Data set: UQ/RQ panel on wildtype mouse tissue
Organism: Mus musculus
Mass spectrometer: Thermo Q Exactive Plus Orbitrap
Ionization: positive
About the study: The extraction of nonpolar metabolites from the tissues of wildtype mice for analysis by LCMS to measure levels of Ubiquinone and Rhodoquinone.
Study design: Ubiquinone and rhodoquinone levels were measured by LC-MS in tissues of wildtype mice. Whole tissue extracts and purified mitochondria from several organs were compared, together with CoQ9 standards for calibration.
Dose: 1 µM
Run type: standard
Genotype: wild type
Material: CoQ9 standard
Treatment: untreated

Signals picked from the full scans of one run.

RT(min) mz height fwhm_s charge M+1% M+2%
8.97 825.583 2.5e4 3 - - -
8.97 880.626 2.3e4 1 - - -
8.97 904.655 2.1e4 2 - - -
8.97 809.573 2.1e4 1 - - -
8.97 821.607 2.0e4 1 - - -
8.97 835.591 2.3e4 1 - - -
8.97 688.530 1.9e4 4 - - -
8.98 955.713 2.5e4 2 - - -
8.98 967.720 2.1e4 1 - - -
8.98 655.489 2.0e4 1 - - -
8.98 786.594 1.9e4 5 - - -
8.98 732.544 1.5e4 1 - - -
8.98 907.266 1.6e4 16 - - -
8.98 903.670 3.1e4 2 1 68 -
8.98 687.444 2.0e4 5 - - -
8.98 965.719 1.9e4 3 - - -
8.98 670.418 1.6e4 2 - - -
8.98 856.659 2.4e4 3 - - -
8.98 963.730 2.2e4 1 - - -
8.98 961.724 2.1e4 2 - - -
8.98 770.613 1.7e4 4 - - -
8.99 899.731 3.4e4 2 - - -
8.99 621.437 3.3e4 5 - - -
8.99 673.486 2.4e4 4 - - -
8.99 793.576 2.1e4 8 - - -
8.99 693.474 1.8e4 5 - - -
8.99 707.490 1.6e4 2 - - -
8.99 675.496 1.6e4 2 - - -
8.99 851.592 1.6e4 1 - - -
8.99 760.580 1.5e4 1 - - -
8.99 859.682 2.4e4 4 - - -
8.99 948.702 1.8e4 2 - - -
8.99 853.716 1.5e4 2 - - -
8.99 716.552 1.7e4 18 - - -
8.99 784.595 1.6e4 2 - - -
9.00 902.697 1.9e4 1 - - -
9.00 781.601 1.7e4 2 1 63 -
9.00 797.620 2.6e4 1 - - -
9.00 825.596 2.4e4 3 - - -
9.00 737.542 2.2e4 5 - - -
9.00 703.401 2.1e4 3 - - -
9.00 759.567 2.1e4 1 - - -
9.00 877.651 1.8e4 2 - - -
9.00 900.673 1.7e4 2 - - -
9.00 851.606 1.7e4 2 - - -
9.00 827.605 2.3e4 1 - - -
9.00 800.579 2.0e4 2 - - -
9.00 810.550 2.0e4 3 - - -
9.00 853.612 1.9e4 2 1 80 -
9.00 789.590 1.7e4 1 - - -
9.01 947.691 3.0e4 2 - - -
9.01 930.676 2.4e4 2 - - -
9.01 783.600 2.1e4 1 - - -
9.01 904.656 1.9e4 2 - - -
9.01 833.597 1.7e4 1 - - -
9.01 965.713 2.4e4 2 1 55 -
9.01 859.676 2.1e4 2 - - -
9.01 948.677 2.0e4 2 - - -
9.01 861.608 1.9e4 1 - - -
9.01 732.550 1.7e4 3 - - -
9.01 645.456 2.1e4 8 - - -
9.01 812.606 1.7e4 1 - - -
9.01 760.573 1.6e4 1 - - -
9.01 839.658 3.3e4 2 - - -
9.01 770.606 1.5e4 2 - - -
9.01 633.438 1.5e4 1 - - -
9.02 877.736 1.9e4 1 - - -
9.02 755.574 1.5e4 1 - - -
9.02 605.418 2.7e4 21 - - -
9.02 902.703 2.1e4 1 - - -
9.02 693.465 1.8e4 1 - - -
9.02 731.546 1.6e4 3 - - -
9.02 791.547 1.5e4 1 - - -
9.03 872.764 3.1e4 4 - - -
9.03 965.724 3.0e4 4 - - -
9.03 888.782 2.7e4 2 - - -
9.03 843.699 2.7e4 2 - - -
9.03 775.578 2.6e4 1 - - -
9.03 864.647 2.5e4 8 - - -
9.03 809.576 2.5e4 2 - - -
9.03 827.592 2.3e4 1 - - -
9.03 671.465 2.2e4 4 - - -
9.03 930.662 2.1e4 2 - - -
9.03 814.614 2.0e4 2 - - -
9.03 955.729 1.9e4 1 - - -
9.03 964.726 1.6e4 3 - - -
9.03 611.602 1.6e4 3 - - -
9.03 942.721 2.7e4 3 - - -
9.03 877.748 2.5e4 2 - - -
9.03 829.627 1.8e4 2 - - -
9.03 789.595 1.6e4 2 - - -
9.03 672.520 1.6e4 3 - - -
9.03 977.706 1.5e4 1 - - -
9.03 673.492 2.2e4 2 - - -
9.03 957.715 1.5e4 1 - - -
9.04 963.717 2.2e4 2 - - -
9.04 760.581 2.0e4 1 - - -
9.04 815.636 2.0e4 2 - - -
9.04 902.719 1.9e4 1 - - -
9.04 693.476 1.9e4 4 - - -
9.04 729.423 2.3e4 5 - - -
9.04 970.731 1.9e4 9 - - -
9.04 791.560 1.8e4 5 - - -
9.04 961.715 1.7e4 2 - - -
9.04 755.567 1.6e4 1 - - -
9.05 853.720 1.7e4 5 - - -
9.06 827.604 3.0e4 5 - - -
9.06 819.597 2.9e4 11 - - -
9.06 677.478 2.8e4 17 - - -
9.06 639.415 2.7e4 26 - - -
9.06 673.488 2.7e4 10 1 45 -
9.06 774.579 2.6e4 7 - - -
9.06 843.693 2.5e4 2 - - -
9.06 759.562 2.4e4 6 - - -
9.06 757.589 2.4e4 8 - - -
9.06 802.592 2.3e4 6 - - -
9.06 814.617 2.3e4 3 - - -
9.06 635.461 2.1e4 19 1 22 -
9.06 758.575 2.1e4 8 - - -
9.06 838.624 2.0e4 3 - - -
9.06 796.643 1.9e4 4 - - -
9.06 650.438 1.7e4 1 - - -
9.06 651.451 1.7e4 20 - - -
9.06 614.491 1.6e4 2 - - -
9.06 840.679 3.4e4 8 - - -
9.06 837.597 3.3e4 5 - - -
9.06 888.759 3.0e4 1 - - -
9.06 967.711 3.0e4 4 - - -
9.06 952.712 2.9e4 13 - - -
9.06 859.688 2.9e4 5 - - -
9.06 619.437 2.9e4 12 - - -
9.06 843.719 2.8e4 3 - - -
9.06 614.809 2.7e4 4 1 15 -
9.06 959.709 2.6e4 18 - - -
9.06 783.610 2.6e4 2 - - -
9.06 809.580 2.5e4 3 - - -
9.06 638.605 2.4e4 8 1 44 -
9.06 961.721 2.2e4 3 1 89 103
9.06 874.782 2.2e4 4 - - -
9.06 971.733 2.1e4 4 1 76 -
9.06 703.401 2.0e4 1 - - -
9.06 847.624 2.0e4 7 - - -
9.06 729.422 1.9e4 1 - - -
9.06 723.507 1.9e4 14 - - -
9.06 851.607 1.7e4 3 - - -
9.06 966.727 1.7e4 2 - - -
9.06 977.705 1.6e4 1 - - -
9.06 789.605 1.6e4 2 - - -
9.06 833.600 1.5e4 6 - - -
9.06 650.446 1.5e4 21 - - -
9.06 797.569 2.8e4 1 1 51 -
9.06 825.582 2.7e4 3 - - -
9.06 957.705 2.4e4 10 - - -
9.06 800.576 2.1e4 4 - - -
9.06 645.448 2.1e4 6 - - -
9.06 771.600 2.1e4 2 - - -
9.06 646.752 2.0e4 2 - - -
9.06 853.616 1.9e4 2 - - -
9.06 760.576 1.9e4 9 - - -
9.06 781.601 1.8e4 4 - - -
9.06 731.557 1.7e4 5 - - -
9.06 666.457 1.6e4 4 - - -
9.06 977.727 1.5e4 2 - - -
9.07 716.552 1.7e4 17 - - -
9.07 721.498 1.6e4 15 - - -
9.07 903.669 3.5e4 6 1 58 -
9.07 835.583 2.7e4 6 - - -
9.07 600.611 2.4e4 4 - - -
9.07 946.728 2.3e4 10 - - -
9.07 631.472 1.9e4 5 - - -
9.07 803.603 1.7e4 1 - - -
9.07 842.699 2.8e4 9 - - -
9.07 955.728 2.2e4 1 - - -
9.07 776.578 1.7e4 19 - - -
9.07 743.574 1.5e4 5 - - -
9.07 816.660 1.5e4 1 - - -
9.08 947.707 3.3e4 3 - - -
9.08 660.498 1.6e4 5 - - -
9.08 753.511 1.7e4 2 - - -
9.08 767.529 1.5e4 4 - - -
9.08 965.716 2.3e4 2 - - -
9.08 758.584 1.6e4 2 - - -
9.09 653.470 1.5e4 5 - - -
9.09 950.684 3.5e4 22 - - -
9.09 713.438 3.5e4 54 - - -
9.09 837.589 3.2e4 2 - - -
9.09 963.716 3.1e4 3 - - -
9.09 880.625 3.0e4 2 - - -
9.09 942.726 3.0e4 5 - - -
9.09 825.595 3.0e4 2 - - -
9.09 769.596 2.7e4 9 - - -
9.09 821.614 2.7e4 9 - - -
9.09 969.733 2.5e4 2 1 87 -
9.09 786.583 2.3e4 3 - - -
9.09 838.611 2.3e4 1 - - -
9.09 877.746 2.3e4 2 - - -
9.09 815.619 2.3e4 1 - - -
9.09 714.746 2.2e4 8 - - -
9.09 845.606 2.2e4 8 - - -
9.09 878.747 2.1e4 3 - - -
